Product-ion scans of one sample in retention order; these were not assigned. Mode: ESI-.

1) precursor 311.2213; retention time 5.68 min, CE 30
127.6335:38 183.0112:100

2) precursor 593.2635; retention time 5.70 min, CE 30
151.1564:7 593.2661:100

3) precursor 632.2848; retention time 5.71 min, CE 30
161.0247:40 162.0274:19 588.2905:100 604.5065:6

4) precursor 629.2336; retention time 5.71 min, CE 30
468.1791:79 629.2300:100

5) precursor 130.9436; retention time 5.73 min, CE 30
100.9335:100

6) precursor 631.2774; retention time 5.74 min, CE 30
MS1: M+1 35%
135.0444:5 161.0236:34 179.0340:3 545.2627:4 587.2869:100

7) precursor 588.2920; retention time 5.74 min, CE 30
161.0251:30 365.4704:8 445.3815:12 588.2901:100

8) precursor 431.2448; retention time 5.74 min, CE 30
145.0295:100

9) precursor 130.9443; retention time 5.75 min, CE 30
100.9333:100

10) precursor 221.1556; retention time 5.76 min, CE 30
205.1223:100 221.1544:47

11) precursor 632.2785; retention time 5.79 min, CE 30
161.0234:31 499.9743:6 588.2925:100

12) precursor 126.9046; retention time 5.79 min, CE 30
126.9047:100

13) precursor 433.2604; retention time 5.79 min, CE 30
145.0286:100

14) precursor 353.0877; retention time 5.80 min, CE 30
191.0565:100

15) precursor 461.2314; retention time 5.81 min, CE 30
293.2129:100

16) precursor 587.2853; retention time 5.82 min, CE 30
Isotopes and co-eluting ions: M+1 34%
161.0241:52 173.0460:28 587.2822:100

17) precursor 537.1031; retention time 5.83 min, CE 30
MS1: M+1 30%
375.0705:100

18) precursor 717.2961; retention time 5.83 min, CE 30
351.0764:32 381.2055:100

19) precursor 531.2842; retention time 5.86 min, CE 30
249.1881:100

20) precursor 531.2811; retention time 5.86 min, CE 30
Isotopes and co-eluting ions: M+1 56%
249.1854:100

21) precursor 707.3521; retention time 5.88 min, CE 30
263.2016:78 397.1339:100 415.1449:65

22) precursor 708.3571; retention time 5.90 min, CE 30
264.2051:61 384.8107:33 397.1347:100

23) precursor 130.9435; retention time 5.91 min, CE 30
100.9334:100

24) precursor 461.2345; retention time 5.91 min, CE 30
293.2118:100

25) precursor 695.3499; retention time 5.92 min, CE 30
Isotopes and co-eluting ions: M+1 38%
397.1333:100

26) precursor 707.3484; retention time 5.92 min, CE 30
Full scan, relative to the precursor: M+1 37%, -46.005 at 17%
263.2014:50 397.1378:100 415.1469:43

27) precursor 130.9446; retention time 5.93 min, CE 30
100.9330:100

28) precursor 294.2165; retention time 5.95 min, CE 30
139.4144:100

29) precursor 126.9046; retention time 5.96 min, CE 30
126.9044:100

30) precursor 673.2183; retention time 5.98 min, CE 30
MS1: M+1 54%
673.2212:100

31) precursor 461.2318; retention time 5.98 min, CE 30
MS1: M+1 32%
293.2141:100

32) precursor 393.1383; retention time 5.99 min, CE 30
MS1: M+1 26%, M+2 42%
116.9287:100

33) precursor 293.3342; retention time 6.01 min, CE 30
141.0930:41 195.1404:100 223.1329:62 275.2080:39

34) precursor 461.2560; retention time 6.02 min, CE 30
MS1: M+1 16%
134.0367:46 135.0449:100 161.0233:48 175.0463:36 179.0356:36 293.2112:81 429.2272:59 461.2570:94

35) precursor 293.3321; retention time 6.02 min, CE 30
195.1396:83 223.1340:100

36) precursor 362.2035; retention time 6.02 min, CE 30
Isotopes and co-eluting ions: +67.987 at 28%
147.8104:100

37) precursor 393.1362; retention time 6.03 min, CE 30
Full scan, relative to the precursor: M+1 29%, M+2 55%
116.9277:100 203.0251:35

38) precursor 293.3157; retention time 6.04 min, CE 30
167.1098:32 195.1387:100 223.1337:76

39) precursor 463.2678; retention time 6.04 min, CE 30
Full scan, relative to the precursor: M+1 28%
134.0366:39 161.0251:62 175.0398:48 431.2417:90 463.2685:100

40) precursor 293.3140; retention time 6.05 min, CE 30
149.0975:17 195.1400:66 220.1484:27 221.1559:26 223.1349:100

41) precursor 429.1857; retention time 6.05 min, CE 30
246.1237:54 293.2145:100

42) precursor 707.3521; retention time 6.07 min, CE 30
263.2024:85 397.1373:100 415.1491:56

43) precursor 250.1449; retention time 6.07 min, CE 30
250.1456:100

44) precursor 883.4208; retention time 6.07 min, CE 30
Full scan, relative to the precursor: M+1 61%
559.1915:100 577.2021:54 837.4185:68

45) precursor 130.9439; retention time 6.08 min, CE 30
100.9326:100

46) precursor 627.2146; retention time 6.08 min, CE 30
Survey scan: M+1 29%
551.1954:100 610.5570:8 627.2130:76

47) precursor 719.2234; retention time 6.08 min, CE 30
101.0239:4 161.0445:10 235.0826:9 275.2021:39 397.1354:100 415.1461:35 511.1646:5 614.2036:54 615.2111:9

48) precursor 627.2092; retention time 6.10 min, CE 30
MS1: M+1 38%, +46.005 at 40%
551.1946:85 627.2110:100

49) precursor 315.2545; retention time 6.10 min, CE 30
315.2498:100

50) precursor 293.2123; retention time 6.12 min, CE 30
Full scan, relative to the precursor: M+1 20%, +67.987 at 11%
195.1382:100

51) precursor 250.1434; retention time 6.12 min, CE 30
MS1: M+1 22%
235.1228:18 250.1448:100

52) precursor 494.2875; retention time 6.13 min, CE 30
135.0460:27 430.2315:27 462.2604:100

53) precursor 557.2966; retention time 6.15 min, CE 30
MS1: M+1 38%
253.0903:47 275.2024:100

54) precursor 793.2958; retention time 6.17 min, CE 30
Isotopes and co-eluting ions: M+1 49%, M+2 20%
116.9279:100

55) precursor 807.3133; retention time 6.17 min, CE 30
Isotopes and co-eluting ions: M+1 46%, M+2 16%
100.9327:32 128.9476:4 130.9435:100 131.2389:4

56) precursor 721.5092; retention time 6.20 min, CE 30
101.0241:4 113.0240:3 119.0346:4 125.0239:4 143.0345:4 161.0452:5 179.0559:5 235.0822:13 277.2174:54 287.0773:4 305.0880:4 397.1357:100 415.1463:43

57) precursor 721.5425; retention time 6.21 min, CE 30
101.0239:4 113.0240:4 119.0345:4 125.0240:5 143.0344:4 161.0450:5 179.0559:6 235.0822:13 277.2174:59 287.0773:4 305.0877:4 397.1357:100 415.1461:42

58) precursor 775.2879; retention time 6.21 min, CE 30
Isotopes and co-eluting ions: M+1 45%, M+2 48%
116.9288:28 154.9462:14 244.9771:18 262.9723:17 371.0081:20 387.1624:28 451.0566:30 461.0435:21 729.2875:20 739.2691:61 740.0203:13 775.2883:100

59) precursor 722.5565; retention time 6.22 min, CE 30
101.0240:7 119.0343:7 125.0240:7 143.0344:6 161.0451:7 179.0557:8 235.0824:17 236.0859:6 277.2173:48 278.2207:53 397.1356:100 398.1387:76 415.1459:40 416.1501:33

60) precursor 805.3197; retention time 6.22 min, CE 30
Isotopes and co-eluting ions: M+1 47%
128.9490:100 397.1364:16

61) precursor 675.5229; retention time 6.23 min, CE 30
101.0241:9 113.0243:5 119.0346:5 125.0238:8 143.0338:5 161.0451:9 179.0555:10 235.0822:14 253.0920:4 277.2175:100 287.0777:3 305.0883:3 397.1361:69 415.1459:41

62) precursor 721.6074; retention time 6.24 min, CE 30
101.0239:5 113.0239:4 119.0345:5 125.0240:5 143.0344:4 161.0452:5 179.0560:6 235.0822:13 253.0926:3 277.2174:62 287.0771:3 305.0879:4 397.1357:100 415.1460:43

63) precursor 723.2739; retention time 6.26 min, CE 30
119.0341:8 125.0240:8 161.0451:10 179.0567:9 235.0822:17 277.2177:65 278.2207:56 279.2240:30 397.1358:76 398.1388:100 399.1411:100 415.1469:31 416.1496:45 417.1517:43

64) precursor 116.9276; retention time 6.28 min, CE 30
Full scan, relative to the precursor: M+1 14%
100.9247:100

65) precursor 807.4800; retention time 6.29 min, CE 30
100.9330:56 130.9439:100

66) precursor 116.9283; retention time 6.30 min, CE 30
100.9239:100

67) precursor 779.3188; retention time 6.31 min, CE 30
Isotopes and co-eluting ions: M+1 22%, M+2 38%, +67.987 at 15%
102.9576:19 455.0526:100 733.2827:32

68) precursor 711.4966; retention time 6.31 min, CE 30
101.0246:5 125.0234:6 235.0832:14 277.2172:42 287.0750:4 305.0841:6 397.1356:100 415.1460:38 675.3657:7

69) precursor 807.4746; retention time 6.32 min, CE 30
100.9332:58 130.9438:100

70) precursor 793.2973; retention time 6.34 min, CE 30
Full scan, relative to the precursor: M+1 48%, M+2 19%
116.9280:100

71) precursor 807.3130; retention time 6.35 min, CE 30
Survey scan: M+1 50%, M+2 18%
100.9332:52 130.9438:100

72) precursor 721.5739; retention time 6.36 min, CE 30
101.0240:5 113.0239:4 119.0348:4 125.0240:5 143.0345:4 161.0450:5 179.0558:6 235.0822:12 277.2175:55 287.0778:3 305.0881:4 397.1358:100 415.1464:39

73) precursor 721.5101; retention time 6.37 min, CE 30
101.0240:4 113.0242:3 119.0346:4 125.0239:4 143.0344:4 161.0453:5 179.0559:5 235.0821:12 253.0931:3 277.2175:52 287.0776:4 305.0877:4 397.1357:100 415.1466:40

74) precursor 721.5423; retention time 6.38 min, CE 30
101.0239:5 113.0240:3 119.0347:4 125.0241:5 143.0345:4 161.0452:5 179.0559:6 235.0825:13 277.2175:56 287.0772:4 305.0880:4 397.1358:100 415.1466:41

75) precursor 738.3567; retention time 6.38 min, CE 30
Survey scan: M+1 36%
339.8518:100

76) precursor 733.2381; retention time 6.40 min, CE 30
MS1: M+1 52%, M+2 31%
586.1664:7 600.1845:3 601.1933:8 614.2039:91 659.1964:3 687.2339:16 689.2448:11 733.2397:100

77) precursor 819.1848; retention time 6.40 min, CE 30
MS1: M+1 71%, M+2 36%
100.9330:46 130.9436:100

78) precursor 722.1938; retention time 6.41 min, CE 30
101.0239:6 119.0347:6 125.0240:7 161.0452:6 179.0559:7 235.0824:13 236.0856:6 277.2174:41 278.2211:43 287.0774:5 397.1358:100 398.1394:81 415.1468:37 416.1502:32

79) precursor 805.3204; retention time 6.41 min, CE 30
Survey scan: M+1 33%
116.9283:18 128.9494:100 132.6812:5 397.1309:19

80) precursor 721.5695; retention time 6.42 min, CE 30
101.0240:4 113.0237:4 119.0349:4 125.0239:5 143.0347:3 161.0453:5 179.0561:6 235.0822:11 253.0928:3 277.2174:56 287.0777:4 305.0877:5 397.1359:100 415.1460:40

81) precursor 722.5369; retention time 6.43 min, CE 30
101.0238:6 125.0238:7 143.0342:5 161.0450:6 179.0553:7 235.0819:14 236.0865:6 277.2175:44 278.2209:46 305.0879:5 397.1358:100 398.1388:78 415.1465:36 416.1499:31

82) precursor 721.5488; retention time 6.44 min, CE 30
101.0238:4 113.0238:3 119.0343:4 125.0238:4 143.0349:4 161.0453:5 179.0562:5 235.0820:12 277.2176:56 287.0773:4 305.0884:3 397.1359:100 415.1463:40

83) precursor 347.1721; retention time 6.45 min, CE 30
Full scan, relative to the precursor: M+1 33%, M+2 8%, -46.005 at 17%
217.0705:97 285.1356:47 301.1654:100

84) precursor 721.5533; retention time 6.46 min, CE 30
101.0240:4 113.0245:3 119.0348:4 125.0243:4 143.0352:3 161.0455:4 179.0563:6 235.0824:12 277.2177:54 287.0778:4 305.0890:4 397.1356:100 397.2509:4 415.1463:40

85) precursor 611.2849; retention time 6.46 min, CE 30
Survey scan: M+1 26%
195.0580:100

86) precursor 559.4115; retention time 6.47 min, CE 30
253.0930:11 277.2175:100

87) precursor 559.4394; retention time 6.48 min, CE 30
253.0930:11 277.2176:100

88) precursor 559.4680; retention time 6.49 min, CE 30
253.0930:12 277.2177:100

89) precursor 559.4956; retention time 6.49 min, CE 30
253.0931:12 277.2176:100

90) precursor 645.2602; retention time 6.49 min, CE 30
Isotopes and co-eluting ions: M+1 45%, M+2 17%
100.9331:100 130.9439:78

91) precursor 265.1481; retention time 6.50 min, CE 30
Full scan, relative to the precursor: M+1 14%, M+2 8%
265.1489:100

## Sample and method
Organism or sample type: Ipomoea batatas
MS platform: Shimadzu LCMS-9030
Run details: extract: 80% methanol; method: reversed-phase C18, negative mode, Shimadzu LCMS-9030 qTOF; material: leaves; strain: Blesbok; number: 3; sample source: leaves Biological Replication
Project: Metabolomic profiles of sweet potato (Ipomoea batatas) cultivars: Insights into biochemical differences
